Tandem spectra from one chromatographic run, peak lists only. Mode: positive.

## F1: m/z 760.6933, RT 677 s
strong (>30%): 184.073 369.350 760.691
medium (5-30%): 383.366 743.667
weak (<5%): 161.133 301.289 381.350 592.669 701.611

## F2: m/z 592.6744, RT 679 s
strong (>30%): 592.671
medium (5-30%): 590.780
weak (<5%): 284.332 340.393

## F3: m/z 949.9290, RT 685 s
strong (>30%): 650.613 675.626 676.629
medium (5-30%): 551.501 552.504 563.500 564.504 566.517 577.516 578.519 648.598 649.610 661.610 662.613 664.627 678.643 690.642 704.656

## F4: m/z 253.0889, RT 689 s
strong (>30%): 59.063 116.968 195.036
medium (5-30%): 134.979 253.089
weak (<5%): 88.937 114.953 150.955 152.989 193.002

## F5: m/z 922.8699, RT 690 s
strong (>30%): 651.602 922.861
medium (5-30%): 369.351 537.486 622.561 623.572 649.605 650.593
weak (<5%): 509.455 523.468 551.501 565.515 621.572 635.597 663.626 677.644 905.820 919.936

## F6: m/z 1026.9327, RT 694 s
strong (>30%): 941.850 968.863 993.875 1026.934
medium (5-30%): 715.646 727.658 729.677 944.821 982.847 1009.876
weak (<5%): 615.526 701.644 715.683 753.675 944.878 967.831 967.863 1009.914

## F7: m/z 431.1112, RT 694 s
strong (>30%): 195.036 237.083
medium (5-30%): 116.968 431.112
weak (<5%): 134.978 152.990

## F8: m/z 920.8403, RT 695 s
strong (>30%): 621.559 649.589 920.838
medium (5-30%): 623.571 647.572
weak (<5%): 367.335 369.351 539.477 595.548 619.588 620.611 646.620 648.635 675.602 903.855

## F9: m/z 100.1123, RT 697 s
strong (>30%): 55.058 83.088 100.115
weak (<5%): 53.042 54.902

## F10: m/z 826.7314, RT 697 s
strong (>30%): 369.350 826.738
medium (5-30%): 552.506 553.507 620.709 809.712
weak (<5%): 135.118 147.116 161.134 175.149 215.181 243.209 259.238 287.271 313.293 551.498 627.523 824.115

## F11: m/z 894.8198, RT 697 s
strong (>30%): 621.558 623.576 649.589 894.826
medium (5-30%): 369.353 595.545 620.705
weak (<5%): 257.222 367.334 487.451 552.508 553.507 580.542 593.580 607.571 619.579 620.608 877.839

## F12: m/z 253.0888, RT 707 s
strong (>30%): 59.063 116.969 195.036
medium (5-30%): 134.979 253.090
weak (<5%): 88.938 114.953 150.956 152.989 193.003

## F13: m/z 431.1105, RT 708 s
strong (>30%): 195.036 237.083
medium (5-30%): 116.968 431.108
weak (<5%): 134.979 152.990

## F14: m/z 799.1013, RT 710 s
strong (>30%): 217.018 411.046 605.072
medium (5-30%): 799.099
weak (<5%): 393.038 409.738 587.062

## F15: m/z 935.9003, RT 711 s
strong (>30%): 935.898
medium (5-30%): 635.633 636.584 636.632 647.634 648.637 662.630
weak (<5%): 59.062 592.536 634.581 635.577 648.596 649.592 650.595 662.599 662.665 853.732 918.877

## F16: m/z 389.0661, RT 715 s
strong (>30%): 116.968 195.036
medium (5-30%): 371.053 389.064
weak (<5%): 134.978 152.989 329.006

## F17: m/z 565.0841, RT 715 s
strong (>30%): 371.053
medium (5-30%): 195.035 310.999 329.007 565.081
weak (<5%): 116.968 268.952 353.038

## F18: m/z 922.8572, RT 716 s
strong (>30%): 623.573 649.590 922.856
medium (5-30%): 621.560
weak (<5%): 161.132 201.164 215.179 257.229 367.335 369.353 473.439 487.451 541.501 595.540 649.743 651.602 677.617 905.839

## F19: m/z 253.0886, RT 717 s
strong (>30%): 59.063 116.968 195.036
medium (5-30%): 134.978 253.089
weak (<5%): 88.938 114.953 150.956 152.989 193.002

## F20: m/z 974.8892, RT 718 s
strong (>30%): 648.737 649.588 675.604 974.884
medium (5-30%): 647.574 677.623
weak (<5%): 367.332 369.352 499.449 593.531 621.559 623.575 651.601 673.586 701.620 703.646 780.544 957.849

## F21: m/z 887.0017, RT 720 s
strong (>30%): 649.738 650.742 887.000
medium (5-30%): 237.083 648.735
weak (<5%): 195.035 238.087

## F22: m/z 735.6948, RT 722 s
strong (>30%): 369.352 735.698
medium (5-30%): 184.074 367.352 433.394 447.414
weak (<5%): 175.151 185.077 189.161 193.196 203.177 301.290 367.367 499.441 501.479 527.489 595.549 677.602

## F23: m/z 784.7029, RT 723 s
strong (>30%): 784.699
medium (5-30%): 184.074
weak (<5%): 86.100 125.006 146.979 369.357 415.353 416.362 599.528 600.508 601.469 601.521 648.742 725.472 725.501 782.097 782.174

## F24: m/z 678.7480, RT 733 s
strong (>30%): 356.388 678.746
weak (<5%): 338.384 563.493 662.742

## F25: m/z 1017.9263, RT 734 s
strong (>30%): 1017.934
medium (5-30%): 718.670 997.912
weak (<5%): 59.063 59.073 576.523 578.526 603.522 604.519 691.671 713.619 715.671 717.672 718.638 913.801 997.840

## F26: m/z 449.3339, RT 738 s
strong (>30%): 59.063 195.036 449.338
medium (5-30%): 116.969 196.040 197.040 217.023 253.093 255.088 388.936 388.984
weak (<5%): 197.054 255.215 255.278 259.067 283.145 360.976 431.015

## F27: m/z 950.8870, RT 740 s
strong (>30%): 649.589 651.605 950.884
medium (5-30%): 623.574 677.618
weak (<5%): 201.165 367.337 369.348 501.460 567.513 595.544 621.560 647.527 663.615 933.857 947.867

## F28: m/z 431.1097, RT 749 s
strong (>30%): 195.036 237.082
medium (5-30%): 116.968 431.115
weak (<5%): 134.977 152.988 371.055

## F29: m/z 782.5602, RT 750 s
strong (>30%): 370.354 782.561
medium (5-30%): 369.352 371.358 599.494 723.491
weak (<5%): 146.981 147.119 149.131 161.133 184.074 203.181 243.210 244.215 288.272 537.495 577.525 765.738

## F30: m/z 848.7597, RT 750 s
strong (>30%): 549.485 848.765
medium (5-30%): 575.501 577.516 603.535
weak (<5%): 237.221 547.487 548.465 551.503 576.493 579.541 723.336 790.609 831.738

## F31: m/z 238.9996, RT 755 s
strong (>30%): 116.969 197.043 238.999
medium (5-30%): 105.035 117.972 163.074 195.036 196.039
weak (<5%): 59.053 77.039 88.938 114.956 118.975 134.978 135.982 180.977 221.165 223.128

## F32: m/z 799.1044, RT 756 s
strong (>30%): 217.018 411.046 605.073
medium (5-30%): 799.101
weak (<5%): 393.035 587.061

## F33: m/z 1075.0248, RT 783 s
strong (>30%): 1075.033
medium (5-30%): 661.612 663.628 689.643 691.658 801.769
weak (<5%): 579.534 633.578 717.675 719.693 745.702 773.736 775.752 803.791 829.798 880.750 997.792 1027.851

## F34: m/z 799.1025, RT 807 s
strong (>30%): 217.018 411.046 605.071
medium (5-30%): 799.101
weak (<5%): 393.036 587.063

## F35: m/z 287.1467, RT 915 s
strong (>30%): 113.060 116.967 227.040 270.278 287.151
medium (5-30%): 59.064 104.992 106.965 139.002 146.912 150.955 166.963 193.001 194.998 252.201 252.969 270.213 270.254

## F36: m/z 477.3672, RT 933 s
strong (>30%): 59.063 195.034 417.053 477.368
medium (5-30%): 217.019 223.026 226.988 241.106 259.064 269.038 283.115 283.223 345.091 356.950 416.975 417.000 417.162 460.283

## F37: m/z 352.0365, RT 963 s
strong (>30%): 232.983 293.004
medium (5-30%): 146.873 148.888 195.034 250.993 292.020 311.013 352.040
weak (<5%): 59.063 113.060 116.968 128.959 232.915 237.088 268.999 335.258 335.277

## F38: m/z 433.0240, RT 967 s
strong (>30%): 239.000 433.029
medium (5-30%): 116.968 195.035 196.039 217.018 237.083 238.086 239.089 263.052 314.986 345.057 372.944
weak (<5%): 186.994 197.040 221.007 268.998 303.013

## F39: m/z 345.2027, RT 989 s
strong (>30%): 181.014 262.981 328.080
medium (5-30%): 59.063 104.993 180.978 199.025 225.006 241.073 285.064 328.205 345.202
weak (<5%): 138.967 165.006 216.028 240.965 241.045 327.072

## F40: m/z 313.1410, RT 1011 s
strong (>30%): 91.055 149.023 313.140
medium (5-30%): 105.030 187.030 205.086 226.986 269.036 284.092 295.084 296.193
weak (<5%): 59.062 62.984 193.002 252.977 253.007 256.097 267.088

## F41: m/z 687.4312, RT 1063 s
strong (>30%): 687.430
medium (5-30%): 133.086 433.028 678.918
weak (<5%): 89.060 175.096 177.112 217.016 221.136 239.001 253.091 309.188 393.034 441.262 609.043 627.048 627.081 670.401

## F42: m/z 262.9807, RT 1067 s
strong (>30%): 104.992 143.054 262.981
medium (5-30%): 82.998 101.009 101.950 142.976 143.019 161.066 162.008 180.977 195.034 203.076 203.111
weak (<5%): 116.968 119.020 161.027 220.969

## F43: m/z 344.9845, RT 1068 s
strong (>30%): 181.015 262.981 328.082 344.982
medium (5-30%): 104.993 180.979 199.026 241.074
weak (<5%): 59.062 138.964 220.963 225.005 240.938 241.032 263.010 263.050 285.036 285.065

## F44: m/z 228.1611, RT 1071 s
strong (>30%): 159.092 228.162
medium (5-30%): 158.085 164.921
weak (<5%): 104.993 115.054 116.050 130.064 142.065 144.068 149.062 169.965 172.100 185.106 186.995 210.108 211.170 213.140

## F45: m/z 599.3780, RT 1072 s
strong (>30%): 599.379
medium (5-30%): 89.060 133.086 177.113 590.866
weak (<5%): 87.046 155.099 195.032 199.124 221.140 243.152 265.165 309.187 309.211 353.215 397.231 582.357 591.368

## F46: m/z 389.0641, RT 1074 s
strong (>30%): 195.036
medium (5-30%): 116.968 371.054 389.066
weak (<5%): 134.978 152.989 329.007

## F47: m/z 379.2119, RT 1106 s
strong (>30%): 214.953 258.963
medium (5-30%): 149.024 154.933 172.943 196.943 216.951 232.965 256.964 257.000 257.969 275.011 280.096 318.996
weak (<5%): 198.959 274.973 276.975 298.948

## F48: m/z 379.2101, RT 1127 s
strong (>30%): 214.954 258.962
medium (5-30%): 149.023 154.932 172.943 196.943 232.964 256.965 256.999 275.013 276.971 319.000
weak (<5%): 98.976 216.951 257.968 274.975 280.097 318.964

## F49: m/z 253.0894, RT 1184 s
strong (>30%): 59.063 116.968 195.036
medium (5-30%): 134.978 253.089
weak (<5%): 88.938 114.952 152.988

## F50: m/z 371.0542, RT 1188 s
strong (>30%): 59.062 116.968 195.034 371.053
medium (5-30%): 129.053 161.032 184.859 232.982 250.991 268.263 268.950 293.003 310.953 310.992 329.008 354.204
weak (<5%): 294.995 310.916

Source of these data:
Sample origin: Homo sapiens
Material: cultured liver cells
Strain: HepG2
Method: positive mode QTOF
Dataset: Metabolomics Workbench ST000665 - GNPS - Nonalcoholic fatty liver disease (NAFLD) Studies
